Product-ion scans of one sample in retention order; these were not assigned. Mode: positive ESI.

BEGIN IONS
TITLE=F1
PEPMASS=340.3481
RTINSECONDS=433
97.072 62
102.064 49
111.054 50
116.082 58
153.106 44
256.249 143
284.280 46
338.274 88
338.333 85
340.349 999
END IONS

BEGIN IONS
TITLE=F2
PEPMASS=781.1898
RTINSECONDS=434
299.052 118
301.047 87
355.061 202
356.059 128
357.060 166
359.020 61
361.019 63
373.090 59
431.081 76
781.190 999
END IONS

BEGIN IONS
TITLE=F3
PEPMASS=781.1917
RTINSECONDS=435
224.049 50
284.995 63
299.051 119
300.052 61
355.061 125
356.064 108
357.058 141
359.020 94
361.018 50
781.190 999
END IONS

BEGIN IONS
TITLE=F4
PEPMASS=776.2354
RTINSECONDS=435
223.048 349
281.039 262
284.997 191
299.051 462
355.062 999
356.060 445
357.060 213
359.021 436
371.093 312
429.084 271
END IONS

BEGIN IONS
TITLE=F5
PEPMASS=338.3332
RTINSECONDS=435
83.053 353
88.046 999
116.080 549
121.075 318
135.093 310
172.064 275
184.868 260
256.250 253
336.181 353
END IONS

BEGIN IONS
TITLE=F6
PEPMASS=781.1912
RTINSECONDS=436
223.047 70
284.996 63
299.050 99
355.062 149
356.063 110
357.063 116
359.021 50
360.020 43
361.016 57
781.190 999
END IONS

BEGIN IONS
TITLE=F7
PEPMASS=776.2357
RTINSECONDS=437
223.048 255
284.997 270
299.049 549
355.062 999
356.065 363
357.059 199
359.020 455
371.093 341
372.091 142
429.084 160
END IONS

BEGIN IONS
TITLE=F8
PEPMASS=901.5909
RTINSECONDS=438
145.024 9
194.989 11
198.955 6
369.261 12
370.257 8
731.493 6
899.578 7
901.592 999
END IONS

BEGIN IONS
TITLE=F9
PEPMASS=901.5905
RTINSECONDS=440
195.986 7
537.477 9
731.473 7
901.591 999
END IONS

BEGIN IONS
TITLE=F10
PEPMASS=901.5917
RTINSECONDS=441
194.983 13
739.456 9
901.589 999
END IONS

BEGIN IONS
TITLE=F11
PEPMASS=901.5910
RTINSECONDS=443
125.109 13
194.983 21
284.803 11
901.592 999
END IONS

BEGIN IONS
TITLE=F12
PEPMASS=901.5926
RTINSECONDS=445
901.464 18
901.591 999
END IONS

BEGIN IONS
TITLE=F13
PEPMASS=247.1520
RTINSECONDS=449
80.916 22
83.029 46
107.032 128
120.056 21
124.062 999
125.065 45
148.064 206
149.067 22
165.091 87
189.094 25
END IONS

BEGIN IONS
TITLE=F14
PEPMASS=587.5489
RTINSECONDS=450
437.184 20
558.017 112
585.445 30
586.044 64
587.547 999
END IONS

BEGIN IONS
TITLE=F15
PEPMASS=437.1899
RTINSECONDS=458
223.074 53
237.093 62
303.108 45
435.212 47
437.188 999
END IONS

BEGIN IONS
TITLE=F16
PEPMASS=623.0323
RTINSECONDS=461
331.944 127
393.965 221
413.971 154
415.966 126
455.983 204
475.989 225
477.986 364
540.004 999
558.016 366
623.031 961
END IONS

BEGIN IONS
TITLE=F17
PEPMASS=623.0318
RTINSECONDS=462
331.944 122
393.963 230
413.972 179
415.966 159
455.982 169
475.990 238
477.986 411
540.003 999
558.015 338
623.032 958
END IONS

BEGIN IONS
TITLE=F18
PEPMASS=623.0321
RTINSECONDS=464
331.945 115
393.964 235
413.972 173
415.967 147
455.984 225
475.991 252
477.986 398
540.003 999
558.015 331
623.032 949
END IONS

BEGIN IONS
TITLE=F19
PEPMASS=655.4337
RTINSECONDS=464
255.122 32
311.282 63
445.266 237
446.270 60
447.272 31
460.291 999
461.293 282
462.301 52
559.469 32
655.433 727
END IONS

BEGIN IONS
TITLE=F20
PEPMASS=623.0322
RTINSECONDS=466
331.944 132
393.964 226
413.970 177
415.968 172
455.982 184
475.990 219
477.985 406
540.004 993
558.015 360
623.032 999
END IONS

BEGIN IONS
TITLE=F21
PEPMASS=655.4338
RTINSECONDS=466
283.251 52
311.288 57
443.292 56
445.267 360
446.271 97
460.291 954
461.296 358
462.301 75
478.309 58
655.434 999
END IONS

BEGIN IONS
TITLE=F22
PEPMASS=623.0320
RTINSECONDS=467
331.944 125
393.964 241
413.970 141
415.967 136
455.983 215
475.988 215
477.985 319
540.004 979
558.016 325
623.032 999
END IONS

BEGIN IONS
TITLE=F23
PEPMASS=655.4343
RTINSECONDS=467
283.250 46
311.283 157
417.235 51
445.270 351
446.274 118
460.290 999
461.294 304
462.296 75
537.479 44
655.433 993
END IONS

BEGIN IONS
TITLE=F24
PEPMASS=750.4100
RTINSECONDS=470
196.976 40
198.953 58
489.274 24
693.347 39
694.355 21
709.381 999
710.388 544
711.381 469
712.385 166
713.377 27
END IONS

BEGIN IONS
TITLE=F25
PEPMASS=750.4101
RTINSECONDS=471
198.955 59
489.268 21
693.356 29
709.383 999
710.385 610
711.383 572
712.386 226
END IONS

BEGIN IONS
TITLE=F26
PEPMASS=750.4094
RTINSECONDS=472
80.918 20
437.188 26
693.366 32
709.382 999
710.385 498
711.382 553
712.383 201
713.385 53
END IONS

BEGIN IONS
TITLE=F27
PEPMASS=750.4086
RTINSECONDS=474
693.354 29
709.382 999
710.387 407
711.382 433
712.388 152
713.387 25
750.404 28
END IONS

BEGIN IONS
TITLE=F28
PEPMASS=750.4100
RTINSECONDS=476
198.958 26
693.356 21
709.383 999
710.387 402
711.380 484
712.384 172
713.389 36
END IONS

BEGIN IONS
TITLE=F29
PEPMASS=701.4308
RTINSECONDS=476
194.987 147
284.996 44
311.284 63
312.288 52
355.063 73
535.435 54
645.368 999
646.373 428
647.380 82
698.627 42
END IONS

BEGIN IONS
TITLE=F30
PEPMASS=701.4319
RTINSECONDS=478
194.985 145
223.047 36
226.937 65
311.293 29
355.062 41
497.276 34
509.455 36
645.369 999
646.370 436
647.373 136
END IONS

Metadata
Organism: Micrococcus sp.
MS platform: impact HD
Sample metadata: material: culture extract of skin isolate; medium: TSB; setting: human skin isolate; extract: SPE HLB, 100% MeOH elution
Data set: Human Skin Microbiome Isolates
Accession: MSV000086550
